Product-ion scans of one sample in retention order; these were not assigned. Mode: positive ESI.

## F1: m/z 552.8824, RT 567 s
m/z 166.0896;100,177.1095;92

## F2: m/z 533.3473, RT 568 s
m/z 533.3476;100,377.2104;7,177.1098;6,133.0859;5,221.1366;5,144.0786;3,333.1943;3

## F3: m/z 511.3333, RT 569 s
m/z 511.3351;100,177.1116;11,144.0718;8,377.2072;7,421.2429;5,397.2723;4

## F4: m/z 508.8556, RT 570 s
m/z 133.0878;100,377.2130;91,177.1095;84,481.2623;81,144.0744;77,166.0899;72

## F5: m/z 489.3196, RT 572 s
m/z 489.3177;100,486.3056;8,481.2589;8,334.1923;8,289.1583;7,133.0848;7,377.2130;6

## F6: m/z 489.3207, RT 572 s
m/z 489.3207;100,177.1111;10,144.0783;9,243.1154;8,487.3593;7,133.0821;5

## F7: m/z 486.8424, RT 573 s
m/z 177.1096;100,133.0847;68,481.2626;45

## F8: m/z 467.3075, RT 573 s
m/z 467.3067;100,377.2087;8

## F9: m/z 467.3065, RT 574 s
m/z 467.3064;100,133.0889;9,464.7896;9,465.2969;8

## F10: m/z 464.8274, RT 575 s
m/z 144.0745;100,133.0853;73,177.1087;71,437.2351;57

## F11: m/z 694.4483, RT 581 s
m/z 694.4469;100,691.5002;41,692.5050;22,166.0870;5,133.0865;5,188.0997;5,177.1096;4

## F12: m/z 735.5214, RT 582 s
m/z 735.5215;100

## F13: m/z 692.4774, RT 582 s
m/z 133.0855;100,221.1384;57

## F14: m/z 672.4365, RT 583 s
m/z 672.4313;100,133.0847;7,377.2133;6,188.1041;6,289.1614;5,333.1934;5,144.0738;4,177.1086;4

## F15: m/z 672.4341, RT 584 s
m/z 672.4279;100,311.2935;10,144.0757;8,133.0853;7,166.0923;7,188.1056;6

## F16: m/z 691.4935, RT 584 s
m/z 691.4941;100,690.4210;1

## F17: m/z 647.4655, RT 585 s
m/z 647.4667;100,177.1085;4,144.0741;4,377.2096;3,289.1623;3,166.0879;2,188.0959;2

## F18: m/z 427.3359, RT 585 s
m/z 427.3356;100,339.3222;24,340.3242;11,311.2905;5

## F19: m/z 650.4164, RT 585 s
m/z 647.4656;100,650.4160;69,648.4680;63,133.0852;5,188.1004;5

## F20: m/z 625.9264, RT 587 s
m/z 133.0849;100,283.2619;78,166.0869;60,144.0756;46,177.1089;44,284.2629;40,210.1160;26,178.1127;25,333.1851;24

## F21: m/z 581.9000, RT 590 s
m/z 311.2910;100,283.2629;77,199.1317;68,133.0864;56,166.0906;51,312.2997;38,144.0751;30,177.1129;26,569.2962;26,441.3167;24,421.2397;24,333.1900;20,210.1151;20

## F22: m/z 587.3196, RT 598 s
m/z 587.3192;100,199.1334;5

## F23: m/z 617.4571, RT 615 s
m/z 617.4585;100,133.0860;2

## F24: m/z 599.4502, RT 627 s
m/z 599.4506;100

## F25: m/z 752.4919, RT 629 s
m/z 752.4881;100,177.1107;11,144.0779;7,188.0997;6,210.1152;6,377.2115;5,166.0863;4

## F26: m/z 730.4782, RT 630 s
m/z 730.4741;100,144.0756;12,177.1075;9,377.2093;6,210.1096;5,133.0849;4,728.4745;4

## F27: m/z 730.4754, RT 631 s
m/z 730.4763;100,166.0889;11,144.0751;10,133.0862;7,728.4982;6,188.1037;5,177.1114;5,333.1837;5,377.2124;4

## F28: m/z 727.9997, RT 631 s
m/z 177.1105;100,133.0861;76,144.0752;49,166.0874;48,188.1034;46,210.1201;45,377.2099;43,421.2264;34,175.1019;32,124.0817;31,701.3895;30,443.3025;27,419.2181;26

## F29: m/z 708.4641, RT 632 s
m/z 708.4637;100,177.1127;6,144.0771;5,166.0898;4,377.2090;3,333.1875;3,133.0847;3,421.2383;2,289.1666;2,188.1026;2

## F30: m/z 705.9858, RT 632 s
m/z 144.0753;100,188.1035;85,133.0849;84,177.1104;73,166.0865;64,421.2430;64,377.2085;55,221.1326;50,701.3898;46,253.2883;44,232.1289;34,254.1436;34,155.1756;32

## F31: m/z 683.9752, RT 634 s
m/z 144.0748;100,133.0858;87,177.1113;61,166.0869;42,232.1297;39,421.2426;29,333.1917;28,178.1191;27,221.1387;26,375.1985;24,210.1119;23,457.3176;21,188.1035;21,377.2117;20,254.1386;19

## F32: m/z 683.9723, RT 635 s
m/z 166.0899;100,144.0771;85,377.2117;64,177.1098;53,133.0860;47,333.1920;35,254.1435;31,188.1036;29

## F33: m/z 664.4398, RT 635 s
m/z 664.4374;100,144.0761;4,377.2183;4,441.3130;3,133.0880;3,232.1230;3,333.1880;2,166.0882;2,421.2439;2

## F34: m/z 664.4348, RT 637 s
m/z 664.4357;100,166.0891;5,144.0744;5,133.0865;5,375.1918;4,377.2039;3,421.2399;3,177.1112;2

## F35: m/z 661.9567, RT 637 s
m/z 659.4637;100,177.1105;85,166.0883;81,144.0756;64,133.0849;52,333.1876;46,221.1417;30,188.1023;29,657.3649;27,377.2192;25,421.2354;23,443.2983;23,254.1437;23

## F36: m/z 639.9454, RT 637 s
m/z 144.0734;100,177.1092;85,166.0861;84,133.0847;60,188.0992;55,613.3337;49,377.2129;37

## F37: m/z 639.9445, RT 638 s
m/z 133.0853;100,177.1092;90,144.0741;87,377.2130;59,166.0897;57,421.2378;54,221.1383;40,334.1879;38,435.2281;36,175.0957;32,188.1021;32,413.2835;30,427.2995;28,265.1665;28,419.2328;27,333.1913;27,146.0900;25

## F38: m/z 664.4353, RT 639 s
m/z 664.4349;100,133.0878;10,144.0761;9,177.1144;8,377.2079;7,661.4701;6

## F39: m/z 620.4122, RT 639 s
m/z 620.4094;100,144.0758;5,133.0853;4,613.3391;4,166.0883;3,177.1104;3,178.1171;3,210.1134;3,188.0996;2

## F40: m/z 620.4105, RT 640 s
m/z 620.4100;100,166.0889;4,133.0836;4,144.0764;4,177.1094;3,188.1026;2,221.1400;2,377.2141;2,617.4419;1,419.2096;1,421.2437;1,613.3362;1,470.3571;1,569.3182;1,378.2231;1,113.1349;1,513.3853;1,210.1170;1,199.0947;1,333.1844;1

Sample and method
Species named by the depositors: Homo sapiens
Instrument: maXis
Material: child mattress dust
Health: no asthma
Data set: Mattress Dust
